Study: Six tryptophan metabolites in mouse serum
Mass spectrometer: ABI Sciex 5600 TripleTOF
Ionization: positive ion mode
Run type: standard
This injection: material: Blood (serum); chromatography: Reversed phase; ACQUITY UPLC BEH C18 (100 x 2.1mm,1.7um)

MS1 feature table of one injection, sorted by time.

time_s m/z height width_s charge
1005 778.5397 3.8e3 21 -
1005 850.5928 3.5e3 33 -
1005 707.5399 3.0e3 71 -
1005 811.0287 2.7e3 12 1
1005 892.5316 2.6e3 17 -
1005 768.5531 2.2e3 10 -
1005 744.4782 1.6e3 14 -
1007 795.5864 2.8e3 43 -
1007 829.0609 1.8e3 36 -
1007 897.5498 1.8e3 21 -
1007 743.5407 1.7e3 21 -
1007 830.0517 1.6e3 31 -
1010 706.5382 4.1e3 69 -
1010 742.5714 2.8e3 55 -
1010 391.2794 2.5e3 19 -
1010 826.0527 2.3e3 24 -
1010 928.4829 1.9e3 19 -
1010 810.0333 1.9e3 29 -
1010 848.5402 1.6e3 33 -
1012 793.5898 6.7e3 78 -
1012 799.5343 1.8e3 36 2
1012 904.5491 1.7e3 12 -
1012 869.5169 1.6e3 24 -
1012 412.2727 1.6e3 45 -
1015 811.0340 3.9e3 36 -
1015 788.5977 1.7e3 38 -
1015 815.0407 1.5e3 21 -
1017 811.5932 5.0e3 33 -
1017 766.5367 4.8e3 24 -
1017 719.5686 2.2e3 24 -
1017 827.5543 2.2e3 26 -
1017 852.5510 2.2e3 21 -
1017 834.5230 1.6e3 21 -
1017 824.5420 1.6e3 14 -
1019 786.5917 2.6e4 176 -
1019 756.1647 3.9e3 17 -
1019 815.5658 2.5e3 52 -
1019 865.5249 2.1e3 26 -
1019 816.5471 1.8e3 19 -
1019 676.4169 1.6e3 12 -
